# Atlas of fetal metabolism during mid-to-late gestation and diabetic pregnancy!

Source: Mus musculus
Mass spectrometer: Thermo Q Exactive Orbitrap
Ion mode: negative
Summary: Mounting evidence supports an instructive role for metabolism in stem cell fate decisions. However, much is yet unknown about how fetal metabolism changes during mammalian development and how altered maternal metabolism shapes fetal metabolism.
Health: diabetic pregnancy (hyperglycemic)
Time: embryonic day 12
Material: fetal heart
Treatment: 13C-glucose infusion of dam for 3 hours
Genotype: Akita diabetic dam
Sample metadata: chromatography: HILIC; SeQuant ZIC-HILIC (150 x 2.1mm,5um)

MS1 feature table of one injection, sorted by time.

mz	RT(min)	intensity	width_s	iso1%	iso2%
117.0542	17.97	2.1e4	581	-	-
524.8291	17.97	1.8e4	17	-	-
527.9710	17.97	1.8e4	24	-	-
412.8843	17.97	1.7e4	13	-	-
184.9532	17.97	1.7e4	34	-	-
461.9640	17.97	1.4e4	31	-	-
304.9001	17.97	1.4e4	20	-	-
458.8567	17.97	1.1e4	13	-	-
344.8759	18.03	9.1e4	20	-	-
397.8579	18.03	9.0e4	17	-	-
364.8720	18.03	8.0e4	20	-	-
311.8903	18.03	7.2e4	20	-	-
356.8837	18.03	7.0e4	17	-	-
366.8838	18.03	6.1e4	24	-	-
303.9015	18.03	6.1e4	17	-	-
336.8877	18.03	5.6e4	20	-	-
408.8537	18.03	5.5e4	17	-	-
478.8560	18.03	5.3e4	20	-	-
389.8690	18.03	4.9e4	20	-	-
386.8794	18.03	4.7e4	27	-	-
355.8713	18.03	4.6e4	17	-	-
399.8688	18.03	4.0e4	20	-	-
442.8508	18.03	3.9e4	20	-	-
555.8055	18.03	3.0e4	14	-	-
283.9056	18.03	2.8e4	17	-	-
210.0793	18.03	2.8e4	20	-	-
589.9099	18.03	2.5e4	17	-	-
564.7885	18.03	2.3e4	14	-	-
323.8814	18.03	2.2e4	14	-	-
373.8834	18.03	2.1e4	14	-	-
628.7683	18.03	2.1e4	13	-	-
184.9512	18.03	2.0e4	119	-	-
611.9552	18.03	1.9e4	20	-	-
450.8401	18.08	7.8e4	17	-	-
409.8658	18.08	6.3e4	17	-	-
417.8537	18.08	6.2e4	17	-	-
419.8653	18.08	6.0e4	17	-	-
462.8477	18.08	5.9e4	20	-	-
495.8338	18.08	5.9e4	24	-	-
452.8509	18.08	5.5e4	17	-	-
333.8974	18.08	5.4e4	17	-	-
515.8291	18.08	5.2e4	14	-	-
503.8219	18.08	4.9e4	20	-	-
538.8184	18.08	4.8e4	17	-	-
556.8037	18.08	4.3e4	24	-	-
558.8147	18.08	4.1e4	20	-	-
523.8174	18.08	4.0e4	20	-	-
548.8139	18.08	3.8e4	20	-	-
485.8367	18.08	3.6e4	17	-	-
568.8111	18.08	3.6e4	27	-	-
439.8613	18.08	3.4e4	17	-	-
470.8357	18.08	3.4e4	24	-	-
346.8872	18.08	3.0e4	20	-	-
576.8007	18.08	2.7e4	20	-	-
376.8634	18.08	2.5e4	31	-	-
472.8477	18.08	2.3e4	24	-	-
396.8597	18.08	2.2e4	14	-	-
697.7654	18.08	2.2e4	17	-	-
578.8120	18.08	2.1e4	14	-	-
249.1488	18.08	1.8e4	426	-	-
432.8572	18.08	1.7e4	24	-	-
137.0341	18.08	1.4e4	498	-	-
508.8345	18.08	1.4e4	21	-	-
348.3864	18.14	1.0e5	38	43	-
314.8989	18.14	9.5e4	38	-	-
182.9909	18.14	7.5e4	110	-	-
505.8327	18.14	6.2e4	17	-	-
652.7873	18.14	5.6e4	38	-	-
590.8129	18.14	4.4e4	34	-	-
644.7831	18.14	4.4e4	14	-	-
715.7500	18.14	3.3e4	14	-	-
664.7791	18.14	3.3e4	17	-	-
633.7923	18.14	2.8e4	28	-	-
184.9886	18.14	2.6e4	58	-	-
803.7308	18.14	2.4e4	24	-	-
588.7917	18.14	1.8e4	17	-	-
400.9562	18.14	1.5e4	21	-	-
82.9729	18.14	1.5e4	20	-	-
96.9866	18.20	1.5e5	10	-	-
453.8485	18.20	1.1e5	34	-	-
877.7045	18.20	1.0e5	28	-	-
368.3823	18.20	9.1e4	38	52	-
760.7492	18.20	8.0e4	31	-	-
666.2784	18.20	6.2e4	31	68	-
749.7578	18.20	6.1e4	28	-	-
100.9569	18.20	5.8e4	10	-	-
813.7309	18.20	5.7e4	28	-	-
866.7131	18.20	5.6e4	28	-	-
580.3099	18.20	4.8e4	28	64	-
950.6844	18.20	4.8e4	28	-	-
560.3137	18.20	4.4e4	34	76	-
833.7400	18.20	2.5e4	17	-	-
101.9794	18.20	2.3e4	30	-	-
611.7970	18.20	2.3e4	27	-	-
886.7230	18.20	2.2e4	20	-	-
771.7404	18.26	1.9e5	31	-	-
738.7541	18.26	1.9e5	34	17	-
791.7364	18.26	1.5e5	31	-	-
100.9738	18.26	1.4e5	45	-	-
844.7192	18.26	1.1e5	28	-	-
897.7023	18.26	1.0e5	28	-	-
401.3684	18.26	9.9e4	34	-	-
696.7737	18.26	9.5e4	28	-	-
601.8026	18.26	9.4e4	31	-	-
683.4370	18.26	8.9e4	28	-	-
707.7672	18.26	8.5e4	28	-	-
983.6684	18.26	7.7e4	28	-	-
686.2734	18.26	5.3e4	28	67	-
643.7944	18.26	4.4e4	31	-	-
772.2420	18.26	4.1e4	28	-	-
817.3946	18.26	4.0e4	24	-	-
100.9698	18.26	3.7e4	28	-	-
782.0725	18.26	3.0e4	28	-	-
724.7702	18.26	2.7e4	24	-	-
845.2223	18.26	2.7e4	17	-	-
939.6944	18.26	2.4e4	14	-	-
655.2858	18.26	2.4e4	24	-	-
970.6773	18.26	2.4e4	28	-	-
727.7771	18.26	2.3e4	21	-	-
269.2479	18.26	1.6e4	581	-	-
908.7029	18.31	1.3e5	31	-	-
754.0801	18.31	1.2e5	24	-	-
789.4012	18.31	1.1e5	24	-	-
732.0898	18.31	1.0e5	24	-	-
526.8258	18.31	1.0e5	34	-	-
182.9545	18.31	7.4e4	294	-	-
613.2959	18.31	6.4e4	31	-	-
719.2604	18.31	5.2e4	28	93	-
919.6943	18.31	3.9e4	17	-	-
860.3776	18.31	3.8e4	24	-	-
184.9331	18.31	3.6e4	38	-	-
99.0413	18.31	3.5e4	41	-	-
122.9468	18.31	3.3e4	21	-	-
683.7701	18.31	3.3e4	27	-	-
789.7348	18.31	3.2e4	24	-	-
160.9634	18.31	3.2e4	215	-	-
878.2063	18.31	3.1e4	20	-	-
716.7855	18.31	2.9e4	24	-	-
788.0857	18.31	2.9e4	20	-	-
732.4252	18.31	2.6e4	17	-	-
739.4260	18.31	2.5e4	20	127	-
91.6375	18.31	2.5e4	21	-	-
823.4086	18.31	2.2e4	20	-	-
122.9804	18.37	1.7e5	28	-	-
378.8848	18.37	1.7e5	24	-	-
484.8487	18.37	1.6e5	38	-	-
654.7853	18.37	1.5e5	34	-	-
122.9499	18.37	1.4e5	17	-	-
246.9416	18.37	1.3e5	24	-	-
122.9707	18.37	1.2e5	28	-	-
802.7369	18.37	1.0e5	31	-	-
82.9732	18.37	9.9e4	28	-	-
188.9656	18.37	9.5e4	28	-	-
767.4117	18.37	8.0e4	28	-	-
838.0541	18.37	7.8e4	28	-	-
188.9078	18.37	7.7e4	28	-	-
122.9698	18.37	7.5e4	31	-	-
188.9467	18.37	7.4e4	24	-	-
873.3759	18.37	6.5e4	28	-	-
860.0437	18.37	6.5e4	28	-	-
81.9895	18.37	6.0e4	35	-	-
228.9688	18.37	6.0e4	28	-	-
293.9188	18.37	5.5e4	24	-	-
855.7223	18.37	5.1e4	24	-	-
895.3652	18.37	4.9e4	20	-	-
190.9536	18.37	4.8e4	24	-	-
359.8906	18.37	4.6e4	34	-	-
166.9633	18.37	4.6e4	21	-	-
250.9389	18.37	4.4e4	21	-	-
162.9809	18.37	4.3e4	28	-	-
140.9945	18.37	4.3e4	28	-	-
114.9998	18.37	4.1e4	48	-	-
122.9599	18.37	4.1e4	28	-	-
295.4043	18.37	4.0e4	34	-	-
944.0173	18.37	3.5e4	17	-	-
100.9900	18.37	3.5e4	31	-	-
183.9826	18.37	3.4e4	17	-	-
166.9621	18.37	3.4e4	21	-	-
711.4301	18.37	3.4e4	24	-	-
633.2921	18.37	3.3e4	24	-	-
184.9753	18.37	3.2e4	28	-	-
803.0683	18.37	3.0e4	20	-	-
205.0058	18.37	2.8e4	17	-	-
122.9737	18.37	2.8e4	21	-	-
822.7498	18.37	2.7e4	17	-	-
621.8132	18.37	2.7e4	24	-	-
979.3384	18.37	2.5e4	17	-	-
206.9804	18.37	2.4e4	24	-	-
165.0132	18.37	2.2e4	24	-	-
79.8633	18.37	2.0e4	24	-	-
228.2040	18.37	2.0e4	41	-	-
830.7322	18.37	1.8e4	20	-	-
166.0648	18.37	1.4e4	615	-	-
187.0962	18.37	1.3e4	51	-	-
100.9960	18.43	1.7e5	25	-	-
187.9540	18.43	1.6e5	24	12	-
182.9871	18.43	1.4e5	24	-	-
147.9613	18.43	1.4e5	28	-	-
100.9806	18.43	1.2e5	31	-	-
356.9029	18.43	1.2e5	24	-	-
253.9263	18.43	1.1e5	21	-	-
124.0001	18.43	1.1e5	28	-	-
165.9720	18.43	9.1e4	28	-	-
204.9693	18.43	7.0e4	21	-	-
143.0310	18.43	6.2e4	38	-	-
164.9767	18.43	6.1e4	28	-	-
84.9892	18.43	4.7e4	38	-	-
270.9417	18.43	4.6e4	17	-	-
758.7498	18.43	4.6e4	31	-	-
256.9259	18.43	4.5e4	21	-	-
168.9716	18.43	4.4e4	24	-	-
739.2572	18.43	4.1e4	28	78	-
99.0048	18.43	4.0e4	31	-	-
163.9927	18.43	4.0e4	21	-	-
648.1162	18.43	3.9e4	21	-	-
792.2391	18.43	3.8e4	28	60	-
780.7575	18.43	3.6e4	24	-	-
149.9771	18.43	3.4e4	17	-	-
767.7445	18.43	3.2e4	24	-	-
389.8759	18.43	3.2e4	21	-	-
449.8589	18.43	2.9e4	41	-	-
202.9515	18.43	2.7e4	14	-	-
895.6988	18.43	2.1e4	24	-	-
237.1333	18.43	2.0e4	541	-	-
931.1883	18.43	1.9e4	17	-	-
547.8261	18.43	1.8e4	28	-	-
100.9877	18.48	1.3e5	25	-	-
134.9840	18.48	1.1e5	45	-	-
343.8952	18.48	9.0e4	24	-	-
182.9371	18.48	8.5e4	44	-	-
123.0019	18.48	7.0e4	28	-	-
150.9610	18.48	5.7e4	21	-	-
100.9888	18.48	5.5e4	28	-	-
184.9391	18.48	4.7e4	21	-	-
131.9663	18.48	4.5e4	24	-	-
183.0237	18.48	4.2e4	31	-	-
772.7404	18.48	4.0e4	31	-	-
100.9913	18.48	3.7e4	28	-	-
189.0071	18.48	3.6e4	14	-	-
100.9769	18.48	3.5e4	35	-	-
122.9566	18.48	3.2e4	24	-	-
144.9545	18.48	2.8e4	28	-	-
399.8825	18.48	2.7e4	31	-	-
878.7052	18.48	2.5e4	24	-	-
188.9202	18.48	2.4e4	14	-	-
270.9780	18.48	2.3e4	14	-	-
185.0335	18.48	2.2e4	21	-	-
141.0213	18.48	2.1e4	21	-	-
142.0495	18.48	1.6e4	58	-	-
620.7811	18.54	1.0e5	14	-	-
726.7456	18.54	9.3e4	14	-	-
673.7633	18.54	8.6e4	14	-	-
693.7591	18.54	8.0e4	17	-	-
640.7762	18.54	6.8e4	21	-	-
587.7949	18.54	5.8e4	14	-	-
166.9790	18.54	5.7e4	31	-	-
852.7120	18.54	5.2e4	24	-	-
184.9935	18.54	5.1e4	31	-	-
100.9982	18.54	4.6e4	28	-	-
609.7886	18.54	3.9e4	24	-	-
122.9844	18.54	3.5e4	28	-	-
144.9930	18.54	2.6e4	45	-	-
143.9900	18.54	1.8e4	21	-	-
105.9344	18.54	1.7e4	21	-	-
628.7682	18.60	1.8e5	14	-	-
840.6966	18.60	1.6e5	14	-	-
562.7966	18.60	8.0e4	14	-	-
567.7995	18.60	7.8e4	14	-	-
184.9869	18.60	2.9e4	172	-	-
113.0593	18.60	1.9e4	21	-	-
288.8948	18.66	1.8e5	21	-	-
522.8041	18.66	1.5e5	14	-	-
363.8587	18.66	1.2e5	14	-	-
500.8227	18.66	7.6e4	14	-	-
383.8550	18.66	6.9e4	14	-	-
312.8744	18.66	4.1e4	21	-	-
328.8871	18.66	3.8e4	17	-	-
394.8586	18.66	3.7e4	18	-	-
293.8978	18.66	3.6e4	17	-	-
372.8766	18.66	3.6e4	14	-	-
182.9462	18.66	2.1e4	164	-	-
472.8066	18.72	1.3e5	14	-	-
554.7518	18.72	1.0e5	14	-	-
516.7964	18.72	6.8e4	14	-	-
410.8329	18.72	5.4e4	14	-	-
253.9052	18.72	3.1e4	14	-	-
180.9875	18.72	1.5e4	38	-	-
178.9327	18.77	1.2e5	31	-	-
187.9331	18.77	1.1e5	28	-	-
116.9432	18.77	8.8e4	34	-	-
488.7807	18.77	7.9e4	14	-	-
570.7257	18.77	7.7e4	17	-	-
532.7703	18.77	7.3e4	14	-	-
182.9556	18.77	6.6e4	175	-	-
504.7547	18.77	6.4e4	14	-	-
388.8508	18.77	5.5e4	17	-	-
328.8482	18.77	5.4e4	28	-	-
692.6639	18.77	5.2e4	14	-	-
450.7859	18.77	4.9e4	14	-	-
266.9129	18.77	4.1e4	28	-	-
368.8407	18.77	3.4e4	17	-	-
138.9341	18.77	3.3e4	24	-	-
344.8609	18.77	2.3e4	14	-	-
222.9227	18.83	9.2e4	38	-	-
548.7442	18.83	8.2e4	17	-	-
586.6998	18.83	7.4e4	24	-	-
116.9529	18.83	7.2e4	31	-	-
116.9532	18.83	7.0e4	14	-	-
426.8065	18.83	6.6e4	21	-	-
466.7598	18.83	5.5e4	34	-	-
158.9487	18.83	5.0e4	31	-	-
72.9744	18.83	4.5e4	10	-	-
686.6546	18.83	4.2e4	24	-	-
708.6380	18.83	4.0e4	10	-	-
384.8146	18.83	3.9e4	27	-	-
116.9485	18.83	3.6e4	34	-	-
670.6821	18.83	3.1e4	14	-	-
138.9348	18.83	2.9e4	24	-	-
626.7179	18.83	2.7e4	35	-	-
588.6981	18.83	2.7e4	31	-	-
626.6914	18.83	2.4e4	17	-	-
366.8684	18.83	2.4e4	21	-	-
488.8064	18.83	2.3e4	17	-	-
204.9438	18.83	1.9e4	17	-	-
125.9583	18.83	1.8e4	62	-	-
282.9022	18.83	1.5e4	14	-	-
161.9561	18.89	1.3e5	31	-	-
442.7806	18.89	9.8e4	41	-	-
116.9240	18.89	9.4e4	14	-	-
564.7180	18.89	9.1e4	34	-	-
400.7884	18.89	6.9e4	24	-	-
160.9699	18.89	6.0e4	35	-	-
602.6740	18.89	4.5e4	41	-	-
119.0002	18.89	4.5e4	27	-	-
269.8794	18.89	4.4e4	28	-	-
520.7281	18.89	4.0e4	38	-	-
664.6741	18.89	3.7e4	45	-	-
163.9354	18.89	3.4e4	27	-	-
566.7159	18.89	3.3e4	24	-	-
444.7784	18.89	3.2e4	38	-	-
220.9223	18.89	3.0e4	21	-	-
648.6994	18.89	2.8e4	24	-	-
526.7618	18.89	2.8e4	21	-	-
160.8937	18.89	2.8e4	24	-	-
180.9508	18.89	2.8e4	31	-	-
553.7263	18.89	2.6e4	31	-	-
724.6106	18.89	2.5e4	31	-	-
406.8224	18.89	2.4e4	31	-	-
240.8949	18.89	1.9e4	21	-	-
544.7341	18.89	1.7e4	41	-	-
269.2114	18.89	1.6e4	31	-	-
125.0028	18.89	1.5e4	24	-	-
220.8483	18.89	1.5e4	24	-	-
116.9715	18.95	1.8e5	24	-	-
404.8245	18.95	1.2e5	27	-	-
116.9626	18.95	1.1e5	31	-	-
177.9301	18.95	1.1e5	27	-	-
238.8967	18.95	1.1e5	27	-	-
482.7340	18.95	7.0e4	45	-	-
382.8426	18.95	6.9e4	27	-	-
244.9308	18.95	6.5e4	31	-	-
134.9686	18.95	6.5e4	41	-	-
422.7964	18.95	6.0e4	55	-	-
159.0050	18.95	5.8e4	38	-	-
504.7805	18.95	4.8e4	35	-	-
116.9671	18.95	4.6e4	28	-	-
642.6919	18.95	4.6e4	38	-	-
160.9415	18.95	4.4e4	35	-	-
284.8848	18.95	4.4e4	24	-	-
72.9621	18.95	4.3e4	27	-	-
98.9472	18.95	3.9e4	27	-	-
306.8666	18.95	3.7e4	28	-	-
702.6296	18.95	3.5e4	38	-	-
159.9639	18.95	3.4e4	31	-	-
198.9347	18.95	3.3e4	27	-	-
130.9737	18.95	2.7e4	35	-	-
604.7358	18.95	2.3e4	28	-	-
824.5674	18.95	2.2e4	31	-	-
562.7123	18.95	2.2e4	34	-	-
134.9240	18.95	2.1e4	34	-	-
846.5498	18.95	2.1e4	38	-	-
570.6994	18.95	2.0e4	38	-	-
224.8823	18.95	2.0e4	21	-	-
519.7219	18.95	1.9e4	31	-	-
862.5217	18.95	1.9e4	38	-	-
74.9725	18.95	1.7e4	21	-	-
179.9283	18.95	1.5e4	17	-	-
506.7779	18.95	1.3e4	17	-	-
398.7905	19.00	1.8e5	45	-	-
480.7359	19.00	1.6e5	58	-	-
141.9721	19.00	1.3e5	34	-	-
115.9741	19.00	1.2e5	31	-	-
398.8164	19.00	9.4e4	51	-	-
294.8247	19.00	8.2e4	51	-	-
242.8941	19.00	7.8e4	27	-	-
520.7540	19.00	7.0e4	58	-	-
285.8532	19.00	5.8e4	31	-	-
203.9071	19.00	5.1e4	27	-	-
256.8690	19.00	4.7e4	24	-	-
542.7362	19.00	4.5e4	41	-	-
